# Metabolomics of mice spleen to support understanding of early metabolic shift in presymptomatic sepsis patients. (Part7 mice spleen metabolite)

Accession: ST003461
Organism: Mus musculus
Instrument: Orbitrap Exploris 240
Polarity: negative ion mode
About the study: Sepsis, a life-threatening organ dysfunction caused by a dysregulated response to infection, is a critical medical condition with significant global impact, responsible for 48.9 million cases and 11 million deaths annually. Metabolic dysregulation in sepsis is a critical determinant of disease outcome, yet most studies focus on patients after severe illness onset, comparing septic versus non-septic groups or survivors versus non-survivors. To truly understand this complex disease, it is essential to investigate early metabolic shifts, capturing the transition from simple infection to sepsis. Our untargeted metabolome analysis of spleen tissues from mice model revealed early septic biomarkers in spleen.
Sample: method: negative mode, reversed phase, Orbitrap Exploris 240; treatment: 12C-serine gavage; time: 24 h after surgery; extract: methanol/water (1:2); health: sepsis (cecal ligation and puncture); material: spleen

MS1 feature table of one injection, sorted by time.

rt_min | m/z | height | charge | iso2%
8.44 | 328.213 | 1.8e5 | - | -
8.44 | 286.052 | 7.8e4 | - | -
8.45 | 521.774 | 1.1e5 | - | -
8.45 | 275.906 | 7.1e4 | - | -
8.45 | 622.761 | 5.3e4 | - | -
8.46 | 349.836 | 1.5e5 | - | -
8.46 | 219.951 | 9.4e4 | - | -
8.46 | 466.816 | 6.6e4 | - | -
8.47 | 158.908 | 2.1e5 | - | -
8.47 | 299.234 | 8.0e4 | - | -
8.47 | 670.780 | 6.3e4 | - | -
8.48 | 239.067 | 4.1e5 | - | -
8.48 | 473.836 | 7.9e4 | - | -
8.49 | 524.849 | 1.1e5 | - | -
8.49 | 592.836 | 7.2e4 | - | -
8.49 | 601.762 | 6.7e4 | - | -
8.50 | 223.901 | 1.1e5 | - | -
8.50 | 123.878 | 9.5e4 | - | -
8.50 | 245.887 | 6.5e4 | - | -
8.50 | 387.287 | 6.3e4 | - | -
8.52 | 205.840 | 3.0e5 | - | -
8.52 | 142.914 | 2.7e5 | - | -
8.52 | 203.886 | 2.7e5 | - | -
8.52 | 333.135 | 1.7e5 | - | -
8.52 | 161.850 | 1.1e5 | - | -
8.52 | 293.885 | 1.1e5 | - | -
8.52 | 209.834 | 1.0e5 | - | -
8.52 | 131.951 | 9.2e4 | - | -
8.52 | 122.894 | 8.6e4 | - | -
8.52 | 242.888 | 8.1e4 | - | -
8.52 | 193.857 | 6.0e4 | - | -
8.52 | 312.837 | 5.4e4 | - | -
8.53 | 148.879 | 3.9e5 | - | -
8.53 | 207.837 | 3.3e5 | - | -
8.53 | 157.899 | 2.2e5 | - | -
8.53 | 226.892 | 1.8e5 | - | -
8.53 | 219.863 | 1.6e5 | - | -
8.53 | 228.846 | 1.5e5 | - | -
8.53 | 350.125 | 1.5e5 | - | -
8.53 | 240.872 | 1.4e5 | - | -
8.53 | 91.912 | 1.3e5 | - | -
8.53 | 230.843 | 1.0e5 | - | -
8.53 | 517.968 | 9.6e4 | - | -
8.53 | 310.931 | 9.2e4 | - | -
8.53 | 401.123 | 7.9e4 | - | -
8.53 | 191.860 | 6.6e4 | - | -
8.53 | 237.873 | 6.4e4 | - | -
8.54 | 197.902 | 5.6e4 | - | -
8.55 | 228.908 | 6.4e4 | - | -
8.55 | 191.932 | 5.5e4 | - | -
8.56 | 243.890 | 1.8e5 | - | -
8.57 | 216.864 | 8.1e4 | - | -
8.57 | 433.128 | 6.9e4 | - | -
8.58 | 365.140 | 1.5e5 | 1 | -
8.58 | 443.084 | 5.9e4 | - | -
8.59 | 102.934 | 8.1e4 | - | -
8.59 | 222.901 | 5.6e4 | - | -
8.59 | 382.131 | 5.5e4 | - | -
8.59 | 178.911 | 5.3e4 | - | -
8.60 | 183.848 | 1.8e5 | - | -
8.60 | 328.827 | 1.1e5 | - | -
8.60 | 223.901 | 9.8e4 | - | -
8.60 | 602.792 | 9.1e4 | - | -
8.60 | 271.929 | 6.8e4 | - | -
8.60 | 554.720 | 6.7e4 | - | -
8.61 | 192.993 | 3.8e5 | - | -
8.61 | 238.875 | 3.3e5 | - | -
8.61 | 420.841 | 1.2e5 | - | -
8.61 | 187.861 | 9.2e4 | - | -
8.61 | 146.931 | 6.7e4 | - | -
8.61 | 556.764 | 5.4e4 | - | -
8.61 | 289.895 | 5.3e4 | - | -
8.63 | 233.155 | 6.3e4 | - | -
8.63 | 283.856 | 5.7e4 | - | -
8.63 | 465.787 | 5.7e4 | - | -
8.65 | 180.906 | 8.6e4 | - | -
8.65 | 170.910 | 7.5e4 | - | -
8.65 | 205.014 | 6.7e4 | - | -
8.65 | 754.740 | 5.6e4 | - | -
8.65 | 593.796 | 5.3e4 | - | -
8.66 | 237.931 | 5.6e4 | - | -
8.66 | 165.933 | 5.4e4 | - | -
8.67 | 114.918 | 1.0e5 | - | -
8.67 | 378.918 | 1.0e5 | - | -
8.67 | 534.781 | 5.4e4 | - | -
8.68 | 236.929 | 1.2e5 | - | -
8.68 | 121.905 | 7.8e4 | - | -
8.68 | 488.829 | 7.7e4 | - | -
8.68 | 183.856 | 7.7e4 | - | -
8.68 | 281.903 | 6.8e4 | - | -
8.68 | 136.902 | 6.1e4 | - | -
8.68 | 103.920 | 5.2e4 | - | -
8.69 | 201.889 | 4.1e5 | - | -
8.69 | 313.239 | 2.2e5 | 1 | -
8.69 | 279.906 | 2.1e5 | - | -
8.69 | 163.847 | 1.3e5 | - | -
8.69 | 223.901 | 9.5e4 | - | -
8.69 | 448.132 | 8.1e4 | - | -
8.70 | 303.913 | 1.3e5 | - | -
8.70 | 458.161 | 1.0e5 | - | -
8.70 | 247.902 | 8.6e4 | - | -
8.70 | 213.873 | 8.3e4 | - | -
8.70 | 533.774 | 8.1e4 | - | -
8.70 | 302.912 | 5.6e4 | - | -
8.70 | 88.933 | 5.6e4 | - | -
8.71 | 234.924 | 4.6e5 | - | -
8.71 | 307.856 | 2.5e5 | - | -
8.71 | 169.925 | 2.1e5 | - | -
8.71 | 534.805 | 1.5e5 | - | -
8.71 | 129.867 | 1.5e5 | - | -
8.71 | 102.933 | 8.3e4 | - | -
8.71 | 446.906 | 6.6e4 | - | -
8.71 | 511.827 | 5.4e4 | - | -
8.74 | 150.876 | 1.3e5 | - | -
8.75 | 253.919 | 1.7e5 | - | -
8.75 | 159.897 | 1.3e5 | - | -
8.75 | 214.867 | 1.2e5 | - | -
8.75 | 508.875 | 5.3e4 | - | -
8.79 | 548.196 | 3.1e5 | - | -
8.79 | 255.929 | 1.4e5 | - | -
8.79 | 265.148 | 1.3e5 | - | -
8.79 | 683.255 | 8.8e4 | - | -
8.80 | 541.263 | 2.8e5 | 1 | 63
8.80 | 615.268 | 2.2e5 | 1 | -
8.80 | 609.251 | 2.0e5 | - | -
8.80 | 703.166 | 1.7e5 | - | -
8.80 | 620.223 | 1.6e5 | 1 | -
8.80 | 565.238 | 1.4e5 | 1 | -
8.80 | 390.906 | 1.2e5 | 1 | -
8.80 | 715.200 | 1.1e5 | 1 | -
8.80 | 574.225 | 1.1e5 | - | -
8.80 | 229.937 | 9.1e4 | - | -
8.80 | 404.954 | 6.7e4 | - | -
8.80 | 340.203 | 6.2e4 | - | -
8.80 | 248.922 | 5.9e4 | - | -
8.80 | 573.218 | 5.2e4 | - | -
8.81 | 912.507 | 4.5e5 | 1 | 51
8.81 | 552.234 | 4.3e5 | 1 | 37
8.81 | 923.544 | 4.1e5 | 1 | 29
8.81 | 859.595 | 2.9e5 | - | -
8.81 | 693.211 | 2.9e5 | 1 | 26
8.81 | 579.218 | 2.9e5 | 1 | -
8.81 | 421.227 | 2.7e5 | 1 | -
8.81 | 410.299 | 2.1e5 | - | -
8.81 | 456.304 | 2.0e5 | - | -
8.81 | 527.275 | 1.9e5 | 1 | -
8.81 | 913.587 | 1.9e5 | 1 | -
8.81 | 725.149 | 1.8e5 | 1 | 31
8.81 | 91.514 | 1.5e5 | - | -
8.81 | 737.497 | 1.4e5 | - | -
8.81 | 494.228 | 1.3e5 | - | -
8.81 | 677.238 | 1.1e5 | - | -
8.81 | 793.135 | 1.1e5 | - | -
8.81 | 203.087 | 1.1e5 | - | -
8.81 | 709.466 | 1.0e5 | - | -
8.81 | 935.513 | 1.0e5 | - | -
8.81 | 551.197 | 8.8e4 | - | -
8.81 | 376.891 | 8.8e4 | - | -
8.81 | 611.155 | 8.6e4 | - | -
8.81 | 615.194 | 8.3e4 | - | -
8.81 | 705.168 | 8.2e4 | - | -
8.81 | 822.612 | 8.1e4 | - | -
8.81 | 572.147 | 7.8e4 | - | -
8.81 | 553.212 | 7.5e4 | - | -
8.81 | 114.329 | 6.4e4 | - | -
8.81 | 495.267 | 6.4e4 | - | -
8.81 | 574.144 | 5.5e4 | - | -
8.81 | 671.219 | 5.3e4 | - | -
8.82 | 657.161 | 3.9e5 | 1 | 27
8.82 | 559.237 | 3.0e5 | 1 | 26
8.82 | 501.202 | 2.0e5 | - | -
8.82 | 496.284 | 1.8e5 | - | -
8.82 | 598.240 | 1.5e5 | - | -
8.82 | 560.182 | 1.5e5 | - | -
8.82 | 647.205 | 1.4e5 | - | -
8.82 | 110.976 | 1.3e5 | - | -
8.82 | 469.264 | 1.3e5 | 1 | -
8.82 | 549.201 | 1.2e5 | - | -
8.82 | 217.953 | 9.9e4 | - | -
8.82 | 557.199 | 9.4e4 | - | -
8.82 | 102.933 | 9.2e4 | - | -
8.82 | 555.196 | 9.1e4 | - | -
8.82 | 313.165 | 8.8e4 | - | -
8.82 | 569.306 | 8.5e4 | - | -
8.82 | 118.993 | 8.4e4 | - | -
8.82 | 687.194 | 8.0e4 | - | -
8.82 | 530.205 | 7.8e4 | - | -
8.82 | 544.204 | 7.2e4 | - | -
8.82 | 647.133 | 6.9e4 | - | -
8.82 | 755.180 | 6.8e4 | - | -
8.82 | 101.981 | 6.3e4 | - | -
8.82 | 501.275 | 6.3e4 | - | -
8.82 | 141.936 | 6.1e4 | - | -
8.82 | 353.200 | 6.0e4 | - | -
8.82 | 186.114 | 5.4e4 | - | -
8.83 | 624.215 | 2.0e5 | - | -
8.83 | 559.176 | 2.0e5 | - | -
8.83 | 395.904 | 1.3e5 | - | -
8.83 | 761.198 | 1.2e5 | - | -
8.83 | 393.250 | 1.0e5 | - | -
8.83 | 692.204 | 8.3e4 | - | -
8.83 | 442.166 | 8.2e4 | - | -
8.83 | 561.174 | 7.8e4 | - | -
8.85 | 384.161 | 2.0e5 | 1 | -
8.85 | 569.206 | 1.8e5 | 1 | -
8.85 | 412.192 | 1.2e5 | - | -
8.85 | 300.920 | 9.1e4 | - | -
8.85 | 455.188 | 8.9e4 | - | -
8.85 | 133.906 | 8.7e4 | - | -
8.86 | 446.161 | 1.8e5 | 1 | -
8.86 | 436.132 | 1.7e5 | - | -
8.86 | 472.109 | 6.8e4 | - | -
8.87 | 394.152 | 1.0e5 | - | -
8.87 | 377.162 | 9.4e4 | - | -
8.87 | 445.149 | 7.3e4 | - | -
8.88 | 102.934 | 7.9e4 | - | -
8.88 | 210.867 | 5.4e4 | - | -
8.91 | 133.907 | 1.3e5 | - | -
8.93 | 544.998 | 1.3e5 | - | -
8.93 | 241.914 | 8.2e4 | - | -
8.95 | 530.025 | 7.1e4 | - | -
8.95 | 600.008 | 6.4e4 | - | -
8.97 | 447.144 | 1.1e5 | - | -
8.97 | 219.951 | 9.9e4 | - | -
8.97 | 457.099 | 9.7e4 | - | -
8.97 | 525.087 | 8.5e4 | - | -
8.98 | 379.156 | 2.6e5 | 1 | -
8.98 | 661.062 | 6.6e4 | - | -
8.98 | 593.074 | 6.4e4 | - | -
8.99 | 396.146 | 8.5e4 | - | -
9.03 | 462.878 | 7.2e4 | - | -
9.05 | 408.101 | 2.3e5 | - | -
9.05 | 398.072 | 1.3e5 | - | -
9.05 | 128.878 | 1.3e5 | - | -
9.05 | 410.098 | 8.1e4 | - | -
9.05 | 400.069 | 7.3e4 | - | -
9.07 | 418.130 | 1.3e5 | - | -
9.07 | 480.140 | 5.7e4 | - | -
9.07 | 431.107 | 5.5e4 | - | -
9.07 | 421.188 | 5.5e4 | - | -
9.07 | 438.178 | 5.2e4 | - | -
9.08 | 482.138 | 1.5e5 | - | -
9.08 | 383.221 | 7.3e4 | - | -
9.08 | 550.125 | 6.4e4 | - | -
9.08 | 490.168 | 6.1e4 | - | -
9.09 | 495.115 | 2.7e5 | 1 | 37
9.09 | 459.139 | 2.3e5 | 1 | -
9.09 | 149.887 | 1.8e5 | - | -
9.09 | 514.148 | 1.4e5 | 1 | -
9.09 | 738.022 | 6.9e4 | - | -
9.09 | 476.104 | 5.8e4 | - | -
9.09 | 455.188 | 5.7e4 | - | -
9.09 | 434.137 | 5.5e4 | - | -
9.09 | 593.099 | 5.4e4 | - | -
9.09 | 508.086 | 5.3e4 | - | -
9.12 | 219.845 | 5.8e4 | - | -
9.14 | 443.332 | 1.6e5 | 1 | -
9.14 | 532.220 | 1.0e5 | - | -
9.14 | 542.249 | 9.8e4 | - | -
9.18 | 219.951 | 1.0e5 | - | -
9.19 | 489.214 | 1.9e5 | - | -
9.19 | 557.202 | 1.0e5 | - | -
9.19 | 506.205 | 8.6e4 | - | -
9.19 | 567.157 | 6.0e4 | - | -
9.26 | 709.991 | 1.7e5 | 1 | 23
9.26 | 418.130 | 1.5e5 | - | -
9.26 | 373.204 | 1.3e5 | - | -
9.26 | 699.962 | 8.8e4 | - | -
9.26 | 510.133 | 8.8e4 | - | -
9.26 | 423.075 | 7.7e4 | - | -
9.26 | 470.074 | 7.2e4 | - | -
9.26 | 447.093 | 5.8e4 | - | -
9.27 | 408.101 | 4.6e5 | 1 | 23
9.27 | 421.079 | 2.2e5 | - | -
9.27 | 212.911 | 1.2e5 | - | -
9.27 | 98.939 | 1.2e5 | - | -
9.27 | 480.103 | 1.1e5 | - | -
9.27 | 520.162 | 9.2e4 | - | -
9.27 | 434.049 | 8.8e4 | - | -
9.27 | 436.046 | 8.4e4 | - | -
9.27 | 431.108 | 8.1e4 | - | -
9.27 | 102.934 | 8.0e4 | - | -
9.27 | 402.066 | 7.1e4 | - | -
9.27 | 175.962 | 6.6e4 | - | -
9.27 | 461.178 | 5.6e4 | - | -
9.27 | 490.132 | 5.3e4 | - | -
9.27 | 472.071 | 5.3e4 | - | -
9.32 | 250.145 | 9.2e4 | - | -
9.32 | 371.292 | 6.3e4 | - | -
9.33 | 219.951 | 1.0e5 | - | -
9.35 | 485.279 | 4.6e5 | 1 | -
9.43 | 529.306 | 3.2e5 | 1 | -
9.43 | 482.166 | 1.3e5 | 1 | 55
9.43 | 361.166 | 7.8e4 | - | -
9.43 | 378.157 | 6.1e4 | - | -
9.44 | 471.115 | 1.3e5 | - | -
9.44 | 675.078 | 6.9e4 | - | -
9.44 | 529.147 | 5.4e4 | - | -
9.45 | 393.172 | 2.8e5 | 1 | -
9.45 | 461.160 | 1.4e5 | - | -
9.45 | 539.102 | 1.1e5 | - | -
9.45 | 410.162 | 9.3e4 | - | -
9.45 | 607.090 | 7.8e4 | - | -
9.47 | 492.195 | 8.8e4 | - | -
9.49 | 573.332 | 2.0e5 | 1 | -
9.51 | 171.947 | 5.4e4 | - | -
9.55 | 617.358 | 1.2e5 | 1 | -
9.55 | 102.934 | 8.1e4 | - | -
9.56 | 462.878 | 8.4e4 | - | -
9.57 | 666.060 | 6.5e4 | 1 | -
9.58 | 538.316 | 7.2e4 | - | -
9.59 | 661.384 | 7.0e4 | - | -
9.66 | 219.951 | 9.7e4 | - | -
9.71 | 219.951 | 1.0e5 | - | -
9.74 | 327.831 | 5.4e4 | - | -
9.78 | 223.902 | 1.3e5 | - | -
9.78 | 201.867 | 5.3e4 | - | -
9.80 | 102.934 | 8.8e4 | - | -
9.88 | 462.878 | 9.7e4 | - | -
9.89 | 102.933 | 7.8e4 | - | -
9.95 | 102.934 | 8.8e4 | - | -
9.99 | 606.039 | 3.9e5 | 1 | 27
9.99 | 596.010 | 2.0e5 | 1 | 50
9.99 | 216.883 | 6.5e4 | - | -
10.01 | 219.951 | 1.0e5 | - | -
10.02 | 588.331 | 3.4e5 | 1 | -
10.02 | 475.175 | 5.5e4 | - | -
10.03 | 564.331 | 2.3e5 | 1 | -
10.04 | 407.187 | 1.2e5 | - | -
10.04 | 341.076 | 7.2e4 | - | -
10.05 | 328.099 | 3.4e5 | 1 | -
10.05 | 324.835 | 5.3e4 | - | -
10.12 | 738.767 | 5.4e4 | - | -
10.23 | 102.934 | 7.8e4 | - | -
10.23 | 260.916 | 6.7e4 | - | -
10.24 | 223.901 | 1.2e5 | - | -
10.26 | 381.232 | 4.1e5 | 1 | -
10.29 | 102.949 | 3.9e5 | - | -
10.29 | 219.951 | 1.1e5 | - | -
10.29 | 747.692 | 5.8e4 | - | -
10.29 | 289.895 | 5.4e4 | - | -
10.33 | 102.934 | 9.5e4 | - | -
10.35 | 619.767 | 6.0e4 | - | -
10.36 | 519.778 | 5.2e4 | - | -
10.38 | 219.950 | 9.4e4 | - | -
10.45 | 223.901 | 1.5e5 | - | -
10.46 | 425.258 | 2.9e5 | 1 | -
10.53 | 102.934 | 8.1e4 | - | -
10.59 | 469.284 | 1.6e5 | 1 | -
10.66 | 219.951 | 1.2e5 | - | -
10.67 | 102.934 | 7.4e4 | - | -
10.67 | 480.811 | 5.7e4 | - | -
10.71 | 513.311 | 1.0e5 | - | -
10.80 | 321.211 | 9.0e4 | - | -
10.82 | 557.337 | 8.3e4 | - | -
10.82 | 102.934 | 7.2e4 | - | -
10.88 | 188.888 | 5.2e4 | - | -
10.89 | 316.801 | 6.5e4 | - | -
10.95 | 223.901 | 1.2e5 | - | -
10.96 | 175.962 | 6.9e4 | - | -
10.97 | 102.933 | 7.0e4 | - | -
11.03 | 598.854 | 6.2e4 | - | -
11.05 | 462.878 | 9.9e4 | - | -
11.11 | 212.911 | 1.3e5 | - | -
11.11 | 200.859 | 1.1e5 | - | -
11.11 | 241.914 | 1.1e5 | - | -
11.11 | 312.837 | 6.9e4 | - | -
11.11 | 171.947 | 5.2e4 | - | -
11.12 | 219.951 | 1.2e5 | - | -
11.12 | 102.934 | 7.9e4 | - | -
11.25 | 462.878 | 1.0e5 | - | -
11.26 | 219.951 | 1.1e5 | - | -
11.28 | 223.901 | 1.2e5 | - | -
11.28 | 339.807 | 6.0e4 | - | -
11.39 | 102.934 | 9.1e4 | - | -
11.49 | 519.778 | 5.2e4 | - | -
11.51 | 219.951 | 9.5e4 | - | -
11.55 | 462.879 | 8.0e4 | - | -
11.56 | 219.951 | 9.1e4 | - | -
11.58 | 738.767 | 5.6e4 | - | -
11.61 | 223.901 | 1.3e5 | - | -
11.61 | 235.827 | 6.6e4 | - | -
11.66 | 102.949 | 3.9e5 | - | -
11.72 | 219.951 | 1.4e5 | - | -
11.75 | 680.058 | 1.2e5 | 1 | 33
11.75 | 670.029 | 7.7e4 | 1 | 57
11.78 | 462.878 | 7.5e4 | - | -
11.80 | 102.934 | 8.3e4 | - | -
11.88 | 223.902 | 1.6e5 | - | -
11.90 | 672.780 | 5.2e4 | - | -
11.94 | 200.859 | 1.2e5 | - | -
11.94 | 121.904 | 8.5e4 | - | -
11.94 | 312.837 | 6.8e4 | - | -
12.01 | 102.933 | 7.3e4 | - | -
12.01 | 175.962 | 5.7e4 | - | -
12.02 | 147.947 | 6.6e4 | - | -
12.04 | 356.129 | 5.7e4 | - | -
12.08 | 102.949 | 3.6e5 | - | -
12.13 | 102.934 | 7.4e4 | - | -
12.15 | 216.870 | 5.2e4 | - | -
